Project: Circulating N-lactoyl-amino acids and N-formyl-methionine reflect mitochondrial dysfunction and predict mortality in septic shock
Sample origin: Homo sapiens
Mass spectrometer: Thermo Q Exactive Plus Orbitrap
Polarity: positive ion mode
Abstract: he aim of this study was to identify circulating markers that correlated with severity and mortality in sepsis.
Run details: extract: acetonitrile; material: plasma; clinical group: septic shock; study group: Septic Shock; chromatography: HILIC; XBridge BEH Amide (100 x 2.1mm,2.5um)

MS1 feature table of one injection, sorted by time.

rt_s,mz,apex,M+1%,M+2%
224,649.181,3.0e5,-,-
224,178.050,2.1e5,-,-
224,388.074,2.0e5,-,-
224,187.072,1.5e5,-,-
224,366.059,1.4e5,-,-
224,82.945,1.3e5,-,-
224,312.130,1.3e5,-,-
225,394.172,1.3e6,22,-
225,258.170,8.2e5,-,-
225,405.130,6.0e5,23,-
225,262.111,4.4e5,-,-
225,363.238,4.2e5,-,-
225,423.140,4.0e5,-,-
225,457.157,3.7e5,-,-
225,136.022,3.6e5,-,-
225,445.596,3.5e5,41,-
225,174.113,3.1e5,-,-
225,86.060,2.8e5,-,-
225,867.280,2.7e5,-,-
225,80.948,2.5e5,-,-
225,679.192,2.2e5,-,-
225,340.196,2.1e5,-,-
225,109.029,1.9e5,-,-
225,595.194,1.6e5,-,-
225,71.060,1.4e5,-,-
225,209.103,1.4e5,-,-
225,587.130,1.2e5,-,-
225,452.191,1.1e5,-,-
225,159.092,1.1e5,-,-
225,303.134,1.1e5,-,-
225,410.148,1.0e5,-,-
227,107.049,1.6e6,7,-
227,150.113,1.3e6,-,-
227,371.138,1.3e6,13,-
227,483.343,1.0e6,31,-
227,430.295,9.7e5,25,-
227,448.306,9.5e5,27,-
227,335.067,8.2e5,32,-
227,237.149,6.0e5,-,-
227,139.050,5.9e5,-,-
227,440.166,5.1e5,-,-
227,268.118,4.6e5,-,-
227,368.080,4.5e5,-,-
227,358.143,4.1e5,-,-
227,102.066,4.1e5,-,-
227,219.138,3.9e5,-,-
227,287.201,3.5e5,-,-
227,471.156,3.5e5,-,-
227,412.284,3.3e5,-,-
227,93.070,3.2e5,-,-
227,272.070,3.1e5,-,-
227,301.118,3.1e5,-,-
227,269.190,3.1e5,-,-
227,439.182,3.0e5,-,-
227,131.058,3.0e5,-,-
227,442.139,2.7e5,-,-
227,229.155,2.7e5,-,-
227,319.981,2.5e5,-,-
227,294.145,2.4e5,-,-
227,122.024,2.4e5,-,-
227,137.133,2.3e5,-,-
227,141.018,2.2e5,-,-
227,299.139,2.2e5,-,-
227,272.186,2.2e5,-,-
227,427.196,2.0e5,-,-
227,403.226,2.0e5,-,-
227,252.125,2.0e5,-,-
227,285.145,1.8e5,-,-
227,504.272,1.8e5,-,-
227,498.270,1.8e5,-,-
227,230.102,1.7e5,-,-
227,201.102,1.6e5,-,-
227,89.084,1.4e5,-,-
227,283.154,1.4e5,-,-
227,229.097,1.4e5,-,-
227,390.061,1.2e5,-,-
228,135.117,1.6e6,-,-
228,153.127,1.6e6,12,-
228,311.149,1.2e6,17,-
228,120.045,1.2e6,-,-
228,454.316,1.0e6,23,-
228,350.085,9.7e5,18,-
228,107.086,8.8e5,-,-
228,218.043,8.7e5,-,-
228,488.298,8.2e5,32,-
228,572.120,6.1e5,27,-
228,138.055,5.4e5,-,-
228,329.160,4.8e5,-,-
228,393.223,3.7e5,-,-
228,254.220,3.6e5,-,-
228,85.028,3.5e5,-,-
228,95.086,3.3e5,-,-
228,385.126,3.3e5,-,-
228,337.143,3.2e5,-,-
228,392.228,3.2e5,-,-
228,595.370,2.6e5,-,-
228,445.122,2.6e5,-,-
228,197.048,2.4e5,-,-
228,497.051,2.3e5,-,-
228,133.050,2.3e5,-,-
